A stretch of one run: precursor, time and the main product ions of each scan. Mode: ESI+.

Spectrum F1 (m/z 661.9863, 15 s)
INTENSE, over 30%: m/z 112.8950 / 114.8932
MODERATE, 10 to 30%: m/z 116.8917 / 216.0143 / 231.9879 / 244.7847 / 246.7827 / 254.8152 / 304.7397 / 318.7179
FAINT, up to 10%: m/z 122.9239 / 151.9505 / 181.9601 / 188.8304 / 212.9572 / 222.9888 / 238.8398 / 248.7828 / 248.8713 / 250.8688 / 256.8123 / 260.7606 / 264.7567 / 264.8426 / 306.7402 / 320.7130 / 322.7138 / 378.6704

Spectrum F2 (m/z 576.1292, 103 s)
INTENSE, over 30%: m/z 174.0225 / 192.0334 / 210.0447 / 218.0121 / 236.0227 / 254.0337 / 327.1006 / 397.0703 / 415.0797
MODERATE, 10 to 30%: m/z 105.0342 / 228.0561 / 237.0262 / 255.0379 / 272.0448 / 309.0905 / 345.1136 / 353.0824 / 398.0721 / 416.0888
FAINT, up to 10%: m/z 180.0646 / 193.0351 / 219.0149 / 310.0919 / 328.1066 / 346.1185 / 358.0600 / 371.0916 / 453.0269

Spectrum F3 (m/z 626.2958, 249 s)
INTENSE, over 30%: m/z 623.0303 / 624.0340
MODERATE, 10 to 30%: m/z 541.0072
FAINT, up to 10%: m/z 456.9923 / 477.9883 / 478.9889 / 540.0045 / 542.0118 / 559.0211 / 622.0301

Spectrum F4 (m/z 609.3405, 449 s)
INTENSE, over 30%: m/z 609.3389
MODERATE, 10 to 30%: m/z 607.3254

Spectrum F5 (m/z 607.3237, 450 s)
INTENSE, over 30%: m/z 607.3257
FAINT, up to 10%: m/z 606.3205

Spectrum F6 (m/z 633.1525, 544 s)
INTENSE, over 30%: m/z 633.1502
FAINT, up to 10%: m/z 357.0761

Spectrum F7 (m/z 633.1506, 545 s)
INTENSE, over 30%: m/z 633.1496
FAINT, up to 10%: m/z 223.0621 / 287.0056 / 299.0576 / 301.0631 / 302.0592 / 355.0698 / 357.0663

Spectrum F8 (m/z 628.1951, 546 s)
INTENSE, over 30%: m/z 223.0636 / 355.0695 / 356.0706 / 357.0667
MODERATE, 10 to 30%: m/z 80.9479 / 207.0306 / 225.0408 / 281.0490 / 285.0091 / 285.9983 / 287.0042 / 299.0620 / 300.0603 / 341.0158 / 359.0281 / 429.0846 / 625.0359

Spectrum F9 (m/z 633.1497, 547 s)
INTENSE, over 30%: m/z 633.1492
FAINT, up to 10%: m/z 357.0742

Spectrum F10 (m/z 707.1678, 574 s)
INTENSE, over 30%: m/z 707.1678
FAINT, up to 10%: m/z 90.9775 / 644.0193

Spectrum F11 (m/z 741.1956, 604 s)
INTENSE, over 30%: m/z 147.0652 / 149.0449 / 239.0950 / 281.0513 / 299.0609 / 341.0187 / 355.0707 / 359.0310 / 415.0350
MODERATE, 10 to 30%: m/z 167.0556 / 221.0837 / 225.0420 / 282.0517 / 300.0644 / 301.0616 / 326.9633 / 356.0681 / 357.0665 / 360.0269 / 416.0378 / 417.0379 / 429.0916 / 503.1092
FAINT, up to 10%: m/z 73.0474 / 207.0320 / 227.0397 / 283.0511 / 344.9784

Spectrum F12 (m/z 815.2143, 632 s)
INTENSE, over 30%: m/z 299.0606 / 355.0698 / 356.0713
MODERATE, 10 to 30%: m/z 73.0471 / 147.0656 / 149.0441 / 221.0855 / 225.0448 / 239.0940 / 266.9974 / 281.0502 / 285.0079 / 341.0151 / 357.0668 / 359.0271
FAINT, up to 10%: m/z 167.0551 / 207.0305 / 222.0849 / 241.0908 / 282.0508 / 283.0524 / 286.0117 / 300.0674 / 342.0184 / 360.0297 / 415.0377 / 418.9944 / 429.0851

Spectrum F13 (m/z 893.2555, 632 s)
INTENSE, over 30%: m/z 355.0703
MODERATE, 10 to 30%: m/z 223.0641 / 281.0508 / 299.0616 / 341.0210 / 356.0710 / 357.0676 / 359.0290 / 371.0998 / 372.1034 / 429.0882 / 445.1189
FAINT, up to 10%: m/z 149.0447 / 167.0535 / 207.0319 / 221.0827 / 225.0440 / 239.0943 / 266.9976 / 285.0089 / 297.0826 / 300.0622 / 342.0159 / 360.0270 / 361.0278 / 415.0352 / 430.0908 / 503.1107

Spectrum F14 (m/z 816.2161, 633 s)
INTENSE, over 30%: m/z 239.0943 / 281.0502 / 299.0630 / 355.0706 / 356.0679
MODERATE, 10 to 30%: m/z 73.0472 / 149.0453 / 167.0555 / 207.0336 / 221.0856 / 225.0413 / 240.0915 / 282.0540 / 285.0115 / 357.0663 / 359.0286 / 360.0302 / 429.0902
FAINT, up to 10%: m/z 147.0658 / 222.0850 / 267.0015 / 268.9981 / 300.0648 / 301.0641 / 341.0189 / 361.0262 / 418.9918 / 430.0915

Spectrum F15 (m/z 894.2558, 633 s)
INTENSE, over 30%: m/z 355.0696
MODERATE, 10 to 30%: m/z 223.0643 / 239.0948 / 281.0513 / 285.0091 / 299.0620 / 341.0140 / 356.0696 / 357.0692 / 359.0281 / 371.0999 / 372.1001 / 429.0870
FAINT, up to 10%: m/z 149.0446 / 167.0589 / 221.0836 / 225.0392 / 240.0981 / 282.0510 / 300.0603 / 342.0151 / 360.0262 / 361.0256 / 373.0829 / 415.0342 / 430.0883 / 431.0857 / 445.1216

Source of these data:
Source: Homo sapiens
Acquired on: maXis
Material: urine
Method: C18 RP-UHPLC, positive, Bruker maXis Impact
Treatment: before probiotic supplement
Clinical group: pregnant
Project: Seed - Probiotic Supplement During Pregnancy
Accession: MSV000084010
